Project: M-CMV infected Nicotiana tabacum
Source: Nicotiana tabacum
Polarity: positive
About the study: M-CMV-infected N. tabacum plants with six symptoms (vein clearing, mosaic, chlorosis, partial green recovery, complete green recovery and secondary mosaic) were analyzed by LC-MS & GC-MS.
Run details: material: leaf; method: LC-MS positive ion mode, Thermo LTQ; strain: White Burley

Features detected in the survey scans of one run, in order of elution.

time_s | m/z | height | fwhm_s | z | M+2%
41 | 286.0 | 1.1e5 | 4 | - | -
41 | 170.0 | 5.2e5 | 3 | - | -
41 | 202.0 | 2.5e5 | 3 | 1 | -
41 | 375.1 | 1.6e5 | 2 | 1 | -
41 | 291.1 | 1.5e5 | 2 | - | -
41 | 350.0 | 1.2e5 | 3 | - | -
41 | 84.0 | 7.9e4 | 2 | - | -
42 | 201.3 | 8.3e4 | 3 | - | -
42 | 169.1 | 5.4e5 | 2 | - | -
42 | 163.0 | 4.8e5 | 3 | 1 | -
42 | 145.0 | 1.3e5 | 3 | - | -
42 | 265.2 | 9.0e4 | 2 | - | -
42 | 114.0 | 8.9e4 | 1 | - | -
42 | 325.0 | 8.4e4 | 2 | 1 | -
42 | 194.9 | 8.1e4 | 4 | 1 | -
42 | 198.0 | 1.3e6 | 3 | 1 | 3
42 | 309.2 | 9.7e4 | 2 | - | -
43 | 137.0 | 4.3e5 | 3 | - | -
43 | 118.1 | 5.2e5 | 3 | 1 | -
43 | 310.2 | 8.1e4 | 3 | 1 | -
44 | 138.1 | 2.6e5 | 2 | 1 | 5
44 | 154.1 | 2.5e5 | 3 | 1 | -
44 | 179.2 | 1.2e5 | 3 | - | -
44 | 374.3 | 2.1e5 | 2 | - | -
44 | 357.4 | 1.6e5 | 2 | 1 | 7
44 | 93.0 | 1.5e5 | 4 | 1 | -
44 | 160.1 | 1.4e5 | 2 | - | -
45 | 116.0 | 8.4e5 | 2 | 1 | -
45 | 417.0 | 1.7e5 | 2 | 1 | 5
45 | 849.9 | 7.9e4 | 2 | 1 | -
46 | 434.1 | 8.4e5 | 3 | 1 | 5
46 | 86.1 | 4.6e5 | 2 | 1 | -
46 | 193.1 | 2.9e5 | 3 | 1 | -
46 | 255.1 | 9.3e4 | 2 | - | -
46 | 272.0 | 6.7e5 | 2 | 1 | -
46 | 226.1 | 7.3e5 | 4 | 1 | -
46 | 98.0 | 2.8e5 | 2 | 1 | -
47 | 286.2 | 6.3e5 | 2 | - | -
48 | 274.2 | 8.8e4 | 2 | 1 | -
48 | 225.1 | 8.2e4 | 2 | - | -
48 | 210.1 | 2.5e6 | 2 | 1 | 2
48 | 118.1 | 2.7e5 | 2 | - | -
48 | 242.1 | 1.7e5 | 7 | - | -
48 | 184.1 | 1.2e5 | 2 | - | -
49 | 131.1 | 5.2e5 | 2 | 1 | -
49 | 175.1 | 2.2e5 | 2 | 1 | -
50 | 360.1 | 6.0e5 | 2 | 1 | 4
50 | 335.1 | 2.9e5 | 2 | 1 | 3
50 | 174.1 | 2.0e5 | 2 | - | -
50 | 287.2 | 1.2e5 | 5 | 1 | -
50 | 255.1 | 5.4e5 | 2 | 1 | -
50 | 168.1 | 1.2e5 | 3 | - | -
51 | 144.1 | 2.3e5 | 2 | - | -
51 | 277.3 | 9.3e4 | 2 | - | -
52 | 150.1 | 3.9e5 | 2 | - | -
52 | 172.1 | 2.0e5 | 2 | 1 | -
52 | 151.2 | 8.9e4 | 1 | - | -
52 | 272.2 | 1.8e5 | 2 | 1 | 5
52 | 330.2 | 2.1e5 | 2 | 1 | 3
52 | 322.0 | 1.6e5 | 4 | 1 | 8
53 | 152.0 | 3.0e6 | 3 | 1 | -
53 | 102.1 | 8.3e5 | 2 | 1 | -
53 | 84.0 | 8.0e5 | 2 | 1 | -
53 | 135.0 | 4.1e5 | 2 | - | -
53 | 340.2 | 8.2e4 | 3 | - | -
55 | 136.0 | 5.8e6 | 2 | 1 | -
55 | 330.2 | 1.3e5 | 2 | 1 | 5
55 | 271.0 | 8.0e4 | 2 | - | -
58 | 146.1 | 7.6e5 | 2 | 1 | -
58 | 163.1 | 2.0e5 | 10 | - | -
58 | 118.0 | 1.4e6 | 2 | 1 | 1
58 | 244.1 | 3.9e5 | 2 | 1 | 7
58 | 487.2 | 8.3e4 | 2 | 1 | 6
60 | 242.1 | 1.2e5 | 2 | 1 | -
60 | 256.1 | 5.9e5 | 2 | 1 | 3
60 | 130.1 | 2.5e5 | 2 | - | -
62 | 86.0 | 1.0e5 | 2 | 1 | -
64 | 132.1 | 3.8e5 | 2 | - | -
64 | 168.0 | 3.4e5 | 2 | - | -
65 | 338.9 | 4.2e5 | 1 | 1 | -
65 | 170.0 | 5.0e6 | 2 | 1 | 1
67 | 149.1 | 1.9e6 | 1 | - | -
67 | 296.7 | 8.8e4 | 2 | 1 | -
67 | 102.1 | 2.5e5 | 2 | - | -
67 | 240.3 | 2.2e5 | 2 | 1 | -
67 | 153.0 | 2.4e7 | 2 | 1 | 5
67 | 304.8 | 1.1e6 | 2 | 1 | 13
67 | 304.1 | 1.9e5 | 2 | - | -
68 | 150.0 | 4.1e5 | 2 | 1 | -
69 | 215.2 | 7.9e4 | 1 | 1 | -
70 | 179.1 | 2.1e5 | 1 | - | -
70 | 114.1 | 9.4e4 | 2 | - | -
70 | 163.1 | 6.2e7 | 2 | 1 | 1
70 | 324.7 | 2.9e6 | 2 | 1 | 2
70 | 323.3 | 1.8e5 | 2 | - | -
70 | 195.1 | 8.1e4 | 2 | - | -
72 | 93.0 | 5.2e5 | 4 | 1 | -
72 | 193.0 | 2.1e5 | 6 | - | -
73 | 401.0 | 1.2e5 | 2 | - | -
74 | 324.8 | 7.3e5 | 2 | - | -
